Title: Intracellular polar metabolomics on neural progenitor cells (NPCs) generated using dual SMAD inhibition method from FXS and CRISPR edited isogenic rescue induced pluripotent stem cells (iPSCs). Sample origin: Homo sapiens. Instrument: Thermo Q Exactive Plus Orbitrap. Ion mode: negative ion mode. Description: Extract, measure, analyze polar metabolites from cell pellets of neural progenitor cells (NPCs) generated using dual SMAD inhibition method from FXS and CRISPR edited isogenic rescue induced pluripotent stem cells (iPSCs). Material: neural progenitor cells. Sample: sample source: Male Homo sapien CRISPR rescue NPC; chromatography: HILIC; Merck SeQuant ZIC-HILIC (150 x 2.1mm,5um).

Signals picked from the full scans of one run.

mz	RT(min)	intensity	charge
232.924	7.64	6.9e6	-
290.088	7.64	1.9e6	1
310.902	7.64	1.3e6	-
292.892	7.64	9.9e5	-
364.889	7.64	9.8e5	1
128.034	7.66	5.6e6	-
286.912	7.66	5.1e6	-
96.968	7.66	4.8e6	-
176.056	7.66	4.4e6	1
288.909	7.66	2.3e6	-
158.045	7.66	2.3e6	1
302.066	7.66	1.4e6	-
233.924	7.66	1.1e6	-
126.935	7.66	1.0e6	-
287.912	7.66	8.6e5	-
106.040	7.68	7.1e6	-
89.023	7.68	5.8e6	-
210.931	7.68	3.7e6	-
107.035	7.68	2.4e6	-
83.024	7.68	1.3e6	-
209.934	7.68	9.4e5	-
378.098	7.68	2.1e6	1
308.099	7.70	7.7e6	1
119.034	7.70	1.2e6	-
129.031	7.70	9.1e5	-
275.054	7.71	1.7e6	1
215.032	7.73	6.2e7	1
117.018	7.73	6.1e6	1
133.049	7.73	1.3e6	1
87.007	7.73	1.1e6	-
226.996	7.75	9.5e6	1
99.007	7.75	1.7e6	-
129.018	7.75	1.6e6	-
75.007	7.75	1.2e6	-
162.838	7.75	1.1e6	-
160.841	7.75	9.8e5	-
73.028	7.75	9.0e5	-
125.023	7.77	1.9e6	-
197.807	7.77	1.6e6	-
195.810	7.77	1.2e6	-
85.028	7.77	9.4e5	-
111.008	7.77	9.0e5	-
76.969	7.80	6.3e6	-
74.023	7.82	1.0e6	-
96.976	7.82	8.7e5	-
347.075	7.85	9.7e5	1
118.050	7.87	7.0e6	1
195.050	7.89	1.8e7	1
106.040	7.89	5.5e6	-
88.039	7.89	3.0e6	-
165.040	7.92	2.1e6	1
130.061	7.92	1.0e6	-
112.050	7.92	9.8e5	-
88.039	7.94	9.9e6	-
125.023	7.94	1.8e6	1
154.061	7.96	9.0e6	1
139.983	7.96	4.1e6	1
99.007	7.96	1.0e6	-
298.115	7.96	9.4e5	-
161.045	8.01	7.9e6	-
106.040	8.01	4.8e6	1
107.035	8.01	3.7e6	-
172.957	8.01	2.2e6	-
145.051	8.01	1.4e6	-
154.946	8.01	9.2e5	-
94.979	8.04	2.3e7	-
113.023	8.04	3.0e6	1
179.055	8.04	1.6e6	1
85.028	8.04	1.4e6	-
192.087	8.04	1.1e6	1
115.002	8.04	9.9e5	-
367.105	8.04	2.4e6	1
88.039	8.06	1.2e7	-
71.012	8.06	1.5e6	-
143.034	8.06	1.0e6	-
158.045	8.08	8.4e6	1
176.056	8.08	8.3e6	1
128.034	8.08	5.4e6	-
101.023	8.08	2.1e6	1
325.126	8.11	1.7e6	1
75.007	8.11	9.4e5	-
319.027	8.11	9.1e5	1
106.040	8.13	4.3e6	-
107.035	8.13	3.1e6	-
145.051	8.13	9.2e5	-
231.098	8.13	8.2e5	1
76.969	8.15	7.8e6	-
94.979	8.18	3.1e7	-
218.067	8.18	4.9e6	1
124.006	8.18	3.3e6	1
142.998	8.18	2.4e6	1
165.018	8.18	2.3e6	1
125.023	8.18	2.0e6	-
173.008	8.18	1.7e6	-
95.979	8.18	1.6e6	-
121.028	8.18	1.2e6	1
145.061	8.22	8.9e7	1
127.050	8.22	8.8e6	1
662.103	8.22	4.8e6	1
108.011	8.22	2.9e6	1
253.002	8.22	1.3e6	1
96.976	8.22	9.8e5	-
540.055	8.23	6.1e6	1
175.024	8.25	1.4e8	1
115.002	8.25	7.3e6	1
87.007	8.25	4.2e6	1
106.040	8.25	3.8e6	-
121.040	8.25	2.5e6	1
174.016	8.25	1.8e6	-
82.028	8.25	8.6e5	-
161.045	8.27	1.5e7	-
117.018	8.29	1.9e6	-
175.018	8.29	1.1e6	-
76.969	8.32	7.5e6	-
106.040	8.34	1.1e7	1
107.035	8.34	6.2e6	1
131.045	8.34	3.9e6	1
99.044	8.34	2.9e6	-
132.056	8.34	2.8e6	-
145.051	8.34	2.6e6	1
109.039	8.34	2.3e6	-
118.040	8.34	1.4e6	-
121.051	8.34	1.4e6	-
91.029	8.34	1.2e6	-
134.035	8.34	1.2e6	-
130.040	8.34	1.0e6	-
120.056	8.34	9.5e5	-
159.067	8.34	9.3e5	-
75.007	8.34	9.0e5	-
113.034	8.34	8.8e5	-
105.045	8.34	8.1e5	-
487.179	8.35	1.6e6	1
89.023	8.37	4.5e6	-
341.109	8.37	3.3e6	1
220.028	8.37	1.0e6	1
161.045	8.39	3.6e7	1
76.969	8.39	7.0e6	-
101.023	8.39	2.0e6	-
188.056	8.41	1.7e7	1
231.062	8.42	1.8e6	1
145.051	8.44	2.2e6	-
83.024	8.44	1.7e6	-
172.957	8.44	1.7e6	-
82.028	8.44	1.0e6	-
91.029	8.44	9.1e5	-
92.024	8.44	9.0e5	-
122.035	8.44	8.8e5	-
107.035	8.46	4.7e6	-
71.012	8.46	1.1e6	-
102.055	8.46	9.7e5	-
204.051	8.46	8.6e5	-
157.051	8.46	8.4e5	-
261.073	8.48	2.3e6	1
88.039	8.48	1.7e6	-
96.976	8.51	1.0e6	-
272.089	8.51	1.7e6	-
178.017	8.53	1.2e6	-
306.077	8.54	8.6e7	1
200.056	8.56	6.9e6	1
74.023	8.56	3.9e6	-
76.969	8.60	8.3e6	-
88.039	8.60	6.9e6	1
152.001	8.60	3.2e6	1
94.979	8.63	3.0e7	-
107.035	8.63	3.4e6	-
89.023	8.65	3.8e6	-
176.044	8.65	2.9e6	-
104.034	8.65	2.5e6	-
112.039	8.65	2.0e6	-
168.027	8.65	9.0e5	-
146.045	8.67	1.7e8	1
128.034	8.67	4.5e7	1
102.055	8.67	1.9e7	1
214.048	8.67	1.6e6	1
174.040	8.70	2.7e8	1
130.050	8.70	1.9e7	1
175.037	8.70	1.2e6	-
106.040	8.72	6.1e6	-
114.018	8.72	5.9e6	1
156.029	8.72	3.4e6	-
91.029	8.72	1.0e6	-
134.046	8.74	8.6e6	-
115.002	8.74	2.6e6	-
174.033	8.74	1.9e6	-
129.038	8.74	1.8e6	-
78.958	8.77	9.5e6	-
106.040	8.77	2.6e6	-
112.039	8.77	2.6e6	-
96.968	8.79	1.5e7	-
182.058	8.79	1.0e7	1
244.059	8.79	5.3e6	1
147.029	8.79	1.5e6	-
168.042	8.79	1.2e6	-
95.960	8.79	9.7e5	-
88.039	8.81	8.7e6	-
133.032	8.81	1.8e6	-
122.984	8.81	1.5e6	-
78.958	8.86	9.1e6	-
290.034	8.86	2.0e6	1
132.029	8.89	5.0e7	-
